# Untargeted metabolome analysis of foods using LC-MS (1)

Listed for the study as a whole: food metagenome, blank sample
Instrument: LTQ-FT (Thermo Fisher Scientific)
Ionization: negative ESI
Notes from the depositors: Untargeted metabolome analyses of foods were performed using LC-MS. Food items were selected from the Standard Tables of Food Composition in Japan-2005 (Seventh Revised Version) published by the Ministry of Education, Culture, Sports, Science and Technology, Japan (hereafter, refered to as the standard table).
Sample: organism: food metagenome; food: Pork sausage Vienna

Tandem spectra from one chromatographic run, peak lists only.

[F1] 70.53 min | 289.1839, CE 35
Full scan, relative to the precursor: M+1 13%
271.1724	999

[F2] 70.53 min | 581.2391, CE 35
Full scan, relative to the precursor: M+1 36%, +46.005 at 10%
537.3561	999
493.3730	386

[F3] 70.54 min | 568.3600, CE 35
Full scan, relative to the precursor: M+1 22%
508.4615	999
532.0938	82
524.3153	41

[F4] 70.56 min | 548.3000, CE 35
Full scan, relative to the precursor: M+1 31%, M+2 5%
328.2330	999
327.1732	818
512.2119	178
208.0818	171
312.6951	153
369.2485	136
313.3480	87
516.3292	56
326.1477	42
191.7910	40

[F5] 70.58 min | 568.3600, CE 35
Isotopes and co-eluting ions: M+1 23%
508.4064	999
532.1638	133

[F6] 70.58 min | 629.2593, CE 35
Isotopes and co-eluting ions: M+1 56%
476.2083	999
478.3275	284
432.3013	284
477.2483	252
585.3093	203
597.1926	193
553.2154	150
433.2781	139
388.2147	100
434.2897	94

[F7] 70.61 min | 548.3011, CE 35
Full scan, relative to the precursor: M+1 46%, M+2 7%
328.2487	999
327.1639	873
313.1851	210
369.3152	169
208.0640	113
516.3516	77
533.4857	77
512.0959	59
312.1761	54

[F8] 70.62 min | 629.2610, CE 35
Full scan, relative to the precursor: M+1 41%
476.2010	999
478.2791	286
432.2573	242
477.2886	178
388.3331	156
553.3925	137
433.2071	118
434.3788	118
597.3444	109
585.1805	107

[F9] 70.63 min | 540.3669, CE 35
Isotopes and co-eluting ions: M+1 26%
480.4882	999

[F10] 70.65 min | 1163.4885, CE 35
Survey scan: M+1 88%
909.3936	999
851.5477	842
1029.6331	480
563.1528	363
1108.8259	362
1145.3375	312
1019.0861	269
1126.3601	269
1149.4479	248
625.6841	238

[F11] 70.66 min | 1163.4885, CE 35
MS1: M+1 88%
581.4193	999
493.6834	302
493.0582	176
537.3618	162
1121.5592	104
1083.2594	81
497.3044	73
412.1817	55
981.1631	44

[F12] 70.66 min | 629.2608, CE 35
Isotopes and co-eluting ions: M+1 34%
476.2025	999
478.2813	393
432.1453	251
477.1624	193
597.3123	184
388.2239	171
433.2252	141
553.3425	113
585.2643	110
434.3212	81

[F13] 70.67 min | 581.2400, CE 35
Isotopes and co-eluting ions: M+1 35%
538.2481	999
494.3583	309
539.3117	199
495.3781	74

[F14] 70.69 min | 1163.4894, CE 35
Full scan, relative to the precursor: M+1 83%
493.4516	999
640.0820	425
464.5457	419
1094.6808	310

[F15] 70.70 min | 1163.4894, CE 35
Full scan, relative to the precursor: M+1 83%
581.2651	999
537.2775	167
493.4084	135

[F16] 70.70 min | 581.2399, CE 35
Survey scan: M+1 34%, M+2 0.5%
538.2474	999
494.3970	337
539.2979	210
495.3473	84
493.5612	40

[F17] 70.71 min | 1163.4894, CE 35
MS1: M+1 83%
582.4006	999
581.3346	641
538.2446	379
493.3256	291
607.8421	253
464.4073	104
446.4106	84
506.3786	69
494.5379	64
705.2952	58

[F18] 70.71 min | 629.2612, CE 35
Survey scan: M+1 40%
476.2319	999
477.2419	809
478.2756	522
433.2214	241
432.1303	178
479.3021	156
388.3935	154
434.3929	122
585.3156	114
553.2208	105

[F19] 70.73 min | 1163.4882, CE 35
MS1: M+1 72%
581.3347	999
692.3571	274
682.1650	226
537.2618	173
478.4684	170
475.7839	153
493.2770	129
797.9645	88

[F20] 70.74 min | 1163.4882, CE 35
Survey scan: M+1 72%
581.2404	999
493.4176	154
537.3622	134

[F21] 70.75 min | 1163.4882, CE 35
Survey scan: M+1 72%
582.3392	999
581.2997	934
494.4557	235
493.1158	155
537.3994	91
538.3379	90
1123.3135	71
563.1511	41

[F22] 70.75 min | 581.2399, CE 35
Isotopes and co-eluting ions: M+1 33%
538.2661	999
494.3871	309
539.3992	211
495.4770	63
493.5971	50

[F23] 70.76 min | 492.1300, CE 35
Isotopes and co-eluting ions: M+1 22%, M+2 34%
456.2657	999
454.2024	544
455.4372	326
448.2752	74

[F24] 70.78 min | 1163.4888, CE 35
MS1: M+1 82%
581.2377	999
582.3313	981
537.3072	155
493.4322	146
538.3544	103
494.3305	59

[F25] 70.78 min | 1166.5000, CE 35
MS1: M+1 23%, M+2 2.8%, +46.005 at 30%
582.3693	999
1005.8956	989
583.3141	414
581.2217	318
539.1887	104
494.1094	73
858.2157	69
493.3868	67
538.2798	57
1126.5950	41

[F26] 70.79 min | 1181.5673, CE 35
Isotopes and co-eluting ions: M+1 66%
541.0560	999
870.9905	577
1167.2867	497
1163.5999	430
992.3002	257

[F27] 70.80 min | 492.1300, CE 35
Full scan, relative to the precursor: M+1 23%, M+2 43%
456.2446	999
454.2001	458
455.3355	357
448.1859	87

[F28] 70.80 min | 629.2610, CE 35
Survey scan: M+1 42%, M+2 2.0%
476.2527	999
477.2092	805
478.2353	617
432.2714	259
433.1822	243
479.3648	212
553.2195	124
388.2773	118
597.2209	109
598.4086	104

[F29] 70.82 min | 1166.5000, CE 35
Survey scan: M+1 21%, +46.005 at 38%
582.4050	999
1006.0350	822
583.3678	638
581.3172	350
371.3781	175
1150.5239	165
495.1928	118
464.4693	100
494.1148	97
493.2814	72

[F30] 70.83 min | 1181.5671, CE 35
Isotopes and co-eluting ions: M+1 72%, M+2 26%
1119.0127	999
913.8276	512
1162.1237	355
1150.3599	314
519.1447	299
918.4684	179
1104.4484	148
1116.8474	137

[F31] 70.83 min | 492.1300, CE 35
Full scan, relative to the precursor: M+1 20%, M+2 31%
456.2471	999
454.2080	459
455.3319	235
448.0997	63

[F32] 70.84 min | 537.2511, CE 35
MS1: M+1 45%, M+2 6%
493.3301	999

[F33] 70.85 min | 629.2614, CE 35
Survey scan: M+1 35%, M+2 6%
476.2320	999
477.2581	793
478.3077	588
432.2067	253
433.2867	243
479.3281	169
553.3409	140
597.2612	130
585.2087	127
388.3087	108

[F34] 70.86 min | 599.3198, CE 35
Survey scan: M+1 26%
283.3529	999
419.3863	415
315.0825	308
241.0896	290

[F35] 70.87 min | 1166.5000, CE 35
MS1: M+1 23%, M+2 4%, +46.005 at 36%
1005.8746	999
581.3320	477
582.3660	286
583.4255	172
826.6816	101
905.7483	95
539.2828	95
358.1453	61
479.4584	41

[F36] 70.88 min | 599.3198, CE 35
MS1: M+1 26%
284.2843	999
283.3159	698
420.2968	528
241.1150	379
315.1360	339
316.1707	254
419.2766	155
285.2926	153
242.0542	147
421.3507	66

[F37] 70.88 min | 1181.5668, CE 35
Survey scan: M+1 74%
674.2406	999
518.2217	881
433.3839	857
1159.6874	706
597.4777	690
1045.6143	673
580.2990	476
1098.5706	430
753.1238	379

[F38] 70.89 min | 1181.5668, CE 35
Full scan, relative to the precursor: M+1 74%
1066.2457	999
1135.5812	396
926.3822	299
657.4968	144

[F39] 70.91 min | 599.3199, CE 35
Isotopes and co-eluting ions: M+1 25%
283.2979	999
419.3037	356
315.1275	305
241.0593	284

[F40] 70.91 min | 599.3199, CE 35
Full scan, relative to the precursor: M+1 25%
284.3118	999
283.3374	619
420.2542	527
241.0128	362
315.0699	328
316.1148	182
419.2404	172
242.0569	107
421.3056	56
317.0388	46

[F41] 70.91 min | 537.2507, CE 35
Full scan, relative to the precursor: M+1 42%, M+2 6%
493.3453	999

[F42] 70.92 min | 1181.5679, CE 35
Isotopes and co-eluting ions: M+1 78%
1117.6371	999
1102.5455	355

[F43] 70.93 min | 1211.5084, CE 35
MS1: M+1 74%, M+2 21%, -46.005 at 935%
604.9275	999
561.3655	778
628.3688	618
494.2562	459
1194.2229	392
515.3912	290
606.8996	241
1166.6412	187
629.4899	133

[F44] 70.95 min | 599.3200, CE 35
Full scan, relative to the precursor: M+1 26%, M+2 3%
283.3059	999
419.3815	403
315.1010	309
241.1000	273
223.0287	44

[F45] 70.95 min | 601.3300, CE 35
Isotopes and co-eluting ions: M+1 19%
284.3206	999
283.3345	584
420.3026	573
241.0965	368
315.1033	295
316.1331	216
242.1574	143
419.2372	140
421.2629	71
223.0899	44

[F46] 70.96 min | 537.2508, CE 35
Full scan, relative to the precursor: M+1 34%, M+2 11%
493.3593	999

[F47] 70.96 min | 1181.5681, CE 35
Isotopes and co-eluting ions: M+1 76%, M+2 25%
1029.2166	999
493.2477	382
672.2911	339
830.5175	295
965.3907	280
1144.3918	264

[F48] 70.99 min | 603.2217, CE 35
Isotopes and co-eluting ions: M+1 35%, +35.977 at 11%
559.2968	999
585.1931	51
515.3472	50

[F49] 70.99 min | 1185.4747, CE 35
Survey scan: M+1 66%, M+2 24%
603.3462	999
1122.4468	402
1140.3739	338
497.5733	272
1165.9655	210
974.9944	170
1170.6230	148
413.0856	129
559.4291	92
580.9163	76

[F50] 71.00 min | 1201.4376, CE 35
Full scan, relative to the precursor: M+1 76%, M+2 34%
619.2397	999
541.3661	64
575.3465	58

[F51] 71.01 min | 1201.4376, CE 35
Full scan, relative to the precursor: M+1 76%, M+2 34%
619.3268	999
620.3767	234
575.4141	55
531.5830	47

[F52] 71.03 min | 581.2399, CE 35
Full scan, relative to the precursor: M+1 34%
537.2778	999
493.3763	400

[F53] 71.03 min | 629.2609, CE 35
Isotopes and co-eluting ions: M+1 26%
476.2128	999
597.3959	416
478.3105	353
432.2997	291
477.3945	219
553.3582	163
433.2938	153
388.4548	128
585.2266	102
434.2215	78

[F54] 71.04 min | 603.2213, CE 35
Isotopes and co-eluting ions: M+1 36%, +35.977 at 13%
559.3239	999
515.3626	44

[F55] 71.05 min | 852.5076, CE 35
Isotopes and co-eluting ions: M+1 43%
793.4382	999
792.7427	135
669.5628	88
701.5368	55

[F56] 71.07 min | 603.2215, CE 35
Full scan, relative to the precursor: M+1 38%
559.3419	999
515.3677	56
585.2342	49

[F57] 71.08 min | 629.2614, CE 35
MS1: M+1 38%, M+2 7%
597.2801	999
476.2103	849
478.2844	315
477.2841	197
388.3115	175
433.2852	154
553.2201	139
432.3150	132
611.2503	104
585.2659	97

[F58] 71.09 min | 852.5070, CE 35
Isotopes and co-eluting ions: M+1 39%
793.5145	999
792.8602	273
781.4298	120
701.4868	90
713.6116	46

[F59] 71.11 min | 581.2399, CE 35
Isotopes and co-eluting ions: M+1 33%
537.2558	999
493.3708	363
538.3776	358
494.3400	117

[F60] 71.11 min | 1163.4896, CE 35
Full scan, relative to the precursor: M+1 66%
1116.4060	999
581.4459	848
642.0910	403
908.2257	389
1087.2048	275

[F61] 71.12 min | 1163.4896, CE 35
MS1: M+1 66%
582.4681	999
692.3484	992
589.3646	835
580.6697	620
537.2308	498
400.4733	440
659.3038	312
1120.5132	281
493.3279	213
1132.0471	190

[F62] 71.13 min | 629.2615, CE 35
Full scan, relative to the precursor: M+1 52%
597.2762	999
476.2491	277
553.1945	166
478.3456	152
585.3824	124
432.2509	121
414.2071	100
431.2289	85
477.3380	84
611.3649	75

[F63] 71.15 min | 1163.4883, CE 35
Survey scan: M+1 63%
953.9186	999
581.1740	923
1146.2225	723
1141.5276	674
1127.4252	566
1122.4359	480
1116.9093	332
1075.1875	283

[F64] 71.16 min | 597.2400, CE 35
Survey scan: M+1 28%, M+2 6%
509.4105	999
553.2950	691
241.1181	167
285.1945	140
579.3195	72
384.6947	54
536.4276	54
329.3293	51
402.2268	42
428.2440	41

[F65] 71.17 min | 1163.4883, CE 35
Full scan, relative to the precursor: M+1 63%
581.3643	999
968.0034	266
1158.9490	210
493.5436	199
1103.1890	148
1160.2357	120
1108.8638	91
1135.2684	73
1145.7585	69
652.0779	66

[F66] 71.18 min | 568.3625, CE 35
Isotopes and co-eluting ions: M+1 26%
508.3685	999
532.1805	84

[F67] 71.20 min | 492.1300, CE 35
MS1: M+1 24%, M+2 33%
456.2665	999
454.2417	524
455.4407	332
448.2013	107
360.2153	48

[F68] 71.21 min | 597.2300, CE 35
509.3444	999
553.2856	506
285.1321	199
241.2414	141
536.4008	80
579.3400	54

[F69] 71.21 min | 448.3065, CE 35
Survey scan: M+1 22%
404.3661	999
430.3650	301
402.3266	156
434.3428	142
413.2633	138
412.0818	136
360.2232	125
431.3466	116
405.3047	113
433.3127	97

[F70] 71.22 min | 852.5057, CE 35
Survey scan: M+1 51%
793.4905	999
792.7220	160
701.3957	61
781.5487	42

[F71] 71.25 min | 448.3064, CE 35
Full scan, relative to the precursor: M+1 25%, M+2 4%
404.3946	999
430.4116	238
411.9499	128
434.2836	105
402.4009	104
360.4125	72
405.4666	60
386.4417	43

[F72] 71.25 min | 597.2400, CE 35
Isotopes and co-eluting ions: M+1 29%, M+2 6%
509.3161	999
553.3455	657
285.2393	232
241.1752	195
536.4504	92
329.1895	84
579.3041	80
361.3108	41

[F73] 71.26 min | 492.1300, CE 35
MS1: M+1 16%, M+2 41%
456.3172	999
454.1817	395
455.3210	278
448.2784	70
360.3071	51

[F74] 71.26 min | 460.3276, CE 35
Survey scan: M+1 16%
271.2816	999
424.2432	351
442.3375	344
446.2323	156
422.2185	145
414.2586	137
432.3679	134
325.3460	119
398.1251	107
415.4023	100

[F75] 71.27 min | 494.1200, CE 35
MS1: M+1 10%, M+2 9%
456.2196	999
458.1983	739
457.2006	358
455.3549	175
449.4059	100
450.2418	82
476.3654	73
386.4235	61
478.2262	51
475.4108	50

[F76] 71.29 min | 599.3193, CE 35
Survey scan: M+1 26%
419.3542	999
315.0568	898
241.0008	819
510.2792	98
222.9942	60
554.2149	51
333.2533	44

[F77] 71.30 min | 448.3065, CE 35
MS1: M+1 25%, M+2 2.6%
404.4507	999
402.3519	215
412.1565	153
430.4437	88
405.4913	84
386.3754	58

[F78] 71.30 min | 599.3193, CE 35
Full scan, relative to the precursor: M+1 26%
284.3118	999
283.3293	581
420.3041	485
241.0049	328
315.0695	302
316.1424	169
419.2988	157
242.0909	124
285.3068	108
421.2820	66

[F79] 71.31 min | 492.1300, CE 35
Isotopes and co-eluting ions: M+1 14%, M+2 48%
456.3084	999
454.2130	500
455.3399	150
448.2082	107
360.1780	66

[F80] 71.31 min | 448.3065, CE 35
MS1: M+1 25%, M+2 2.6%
404.4041	999
405.3396	283
430.4263	188
402.3571	157
414.1796	126
431.3701	117
413.2152	93
403.2799	76
434.3079	52
406.2709	42

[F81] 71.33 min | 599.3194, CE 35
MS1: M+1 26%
283.2772	999
419.3048	378
241.0904	354
315.0808	346

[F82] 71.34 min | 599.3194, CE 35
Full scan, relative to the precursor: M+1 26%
284.2747	999
283.3129	545
420.2924	516
241.0889	359
315.0789	313
316.1696	247
419.3076	169
242.0568	115
421.3335	74

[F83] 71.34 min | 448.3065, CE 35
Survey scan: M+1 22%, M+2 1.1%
404.3605	999
405.4252	281
430.3403	218
402.4893	139
431.3814	120
414.2708	97
413.2089	71
386.3689	63
434.1594	54

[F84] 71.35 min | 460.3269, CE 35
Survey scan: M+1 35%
271.1896	999
432.4218	156
446.3026	136
414.1829	119
313.2773	104
442.9849	102
424.1623	92
422.1166	83
205.8750	78
297.2888	61

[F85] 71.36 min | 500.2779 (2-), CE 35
303.3816	999
464.1822	113
462.2934	103
259.2076	75
302.7401	64

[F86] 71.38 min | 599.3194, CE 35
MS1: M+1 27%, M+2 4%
283.2738	999
419.2429	358
315.1059	300
241.0487	282

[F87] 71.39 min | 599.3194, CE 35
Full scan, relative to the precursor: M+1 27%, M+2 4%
284.3034	999
420.3588	590
283.2637	532
241.0405	349
315.0762	308
316.1796	190
419.3329	182
242.0807	93
421.4339	89
317.1042	49

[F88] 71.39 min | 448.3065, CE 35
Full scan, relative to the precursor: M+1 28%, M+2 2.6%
404.3694	999
405.3483	604
413.3197	237
430.4061	185
414.2602	166
431.2421	151
412.2603	111
434.3762	77
406.3807	63
419.4020	52

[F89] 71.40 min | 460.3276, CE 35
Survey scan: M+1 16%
271.1674	999
432.2479	191
445.1698	186
422.1175	161
424.2483	143
423.4885	140
416.0399	100
414.0947	87
442.4365	76
425.4373	71

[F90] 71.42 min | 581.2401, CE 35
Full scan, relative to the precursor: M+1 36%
537.2606	999
493.3246	370

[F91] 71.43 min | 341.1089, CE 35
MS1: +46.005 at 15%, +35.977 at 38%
323.3764	999
179.0403	428
326.2105	306
297.1019	174
325.1505	162
305.1918	147
142.9832	66
161.1069	57
313.3664	49
220.9943	42

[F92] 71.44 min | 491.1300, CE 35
454.1923	999
455.2465	723
456.3474	162

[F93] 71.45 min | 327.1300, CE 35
312.2271	999
295.1424	498
309.3046	97
254.2144	70

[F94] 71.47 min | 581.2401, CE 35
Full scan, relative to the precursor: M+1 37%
537.3463	999
493.3809	406

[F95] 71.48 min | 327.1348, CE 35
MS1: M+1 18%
312.1287	999
295.1745	556
254.1965	89
309.3474	61

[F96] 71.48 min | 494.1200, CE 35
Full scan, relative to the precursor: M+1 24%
456.2646	999
458.2650	736
449.4174	279
457.2118	204
462.2281	132
386.2294	115
450.4860	99
455.2003	81
476.3889	76
430.2913	51

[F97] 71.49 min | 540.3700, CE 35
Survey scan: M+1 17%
480.4532	999
504.1846	67

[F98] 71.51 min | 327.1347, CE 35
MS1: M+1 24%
312.1449	999
295.2076	571
254.1470	86
309.3159	69

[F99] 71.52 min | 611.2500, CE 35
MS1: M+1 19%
567.3392	999
583.4793	708
535.3333	446
345.2386	324
386.3489	229
327.2378	188
566.6201	184
371.1203	137
491.3868	116
523.2534	116

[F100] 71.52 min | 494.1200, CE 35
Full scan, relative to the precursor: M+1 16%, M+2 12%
456.2401	999
458.3156	613
457.2610	440
455.4836	227
449.2974	152
462.3825	149
386.2919	85
450.1664	71
476.4811	52

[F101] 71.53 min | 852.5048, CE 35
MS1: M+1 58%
793.4909	999
794.5634	801
792.7248	205
781.3455	72
701.8658	72
782.4671	46

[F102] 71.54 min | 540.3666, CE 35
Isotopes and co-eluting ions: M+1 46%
480.4323	999
504.1826	43

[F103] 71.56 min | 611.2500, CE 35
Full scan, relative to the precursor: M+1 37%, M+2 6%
567.3283	999
583.4406	534
535.4223	377
327.1594	358
345.2165	340
386.3109	250
371.2176	217
418.3372	198
593.2117	193
283.1544	140

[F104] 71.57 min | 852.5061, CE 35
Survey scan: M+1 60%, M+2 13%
793.4988	999
792.6655	220
701.5361	80
781.5651	51
669.5648	43

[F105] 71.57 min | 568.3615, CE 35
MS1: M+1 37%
508.4445	999
532.1653	74

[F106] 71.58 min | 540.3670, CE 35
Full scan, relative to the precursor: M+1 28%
480.4271	999

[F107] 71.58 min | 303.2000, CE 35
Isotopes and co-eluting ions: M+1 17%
285.2999	999
259.2870	61

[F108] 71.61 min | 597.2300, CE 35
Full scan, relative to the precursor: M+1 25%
553.2901	999
357.2346	717
287.2833	438
331.2580	343
313.2387	285
536.5828	176
509.4277	172
241.0880	166
226.1274	114
269.2598	109

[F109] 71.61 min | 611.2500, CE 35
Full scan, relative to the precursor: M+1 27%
567.3954	999
535.3059	639
583.3693	578
371.1248	465
418.3331	397
327.2698	293
345.2355	290
593.2249	255
523.4494	253
386.3158	167

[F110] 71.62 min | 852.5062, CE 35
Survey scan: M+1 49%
793.5232	999
701.5596	69
781.4901	66
792.4349	47

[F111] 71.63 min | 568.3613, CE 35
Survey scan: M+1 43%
508.4174	999
532.1152	103
530.1850	47
500.2957	41

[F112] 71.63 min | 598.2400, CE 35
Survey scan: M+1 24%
553.2248	999
357.1432	846
287.2456	479
331.2473	464
554.3839	370
313.2308	213
283.2728	146
358.2566	134
239.2522	113
509.4092	113

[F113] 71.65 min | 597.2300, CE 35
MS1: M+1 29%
553.3747	999
357.1253	616
331.1456	336
287.2037	249
313.2362	209
241.2633	110
243.2153	104
283.2851	98
509.4651	96
536.4807	73

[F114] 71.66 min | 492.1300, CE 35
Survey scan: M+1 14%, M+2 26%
456.1919	999
454.2136	489
455.3798	216
448.2966	57

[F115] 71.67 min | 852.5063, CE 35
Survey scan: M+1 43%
793.5330	999
792.4033	81
781.3282	79

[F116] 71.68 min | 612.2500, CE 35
583.3541	999
567.3383	878
568.3871	478
345.2855	436
327.1880	326
584.3596	318
371.3235	286
535.3683	280
285.2107	279
325.3420	278

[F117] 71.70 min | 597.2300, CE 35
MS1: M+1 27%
553.2582	999
357.1738	608
331.3361	238
287.3274	207
536.4651	205
313.1543	165
243.2395	126
241.2474	122
269.1923	104
226.0569	102

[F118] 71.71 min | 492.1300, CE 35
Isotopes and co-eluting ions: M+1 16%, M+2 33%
456.2686	999
454.1953	459
455.2846	286
448.1911	49
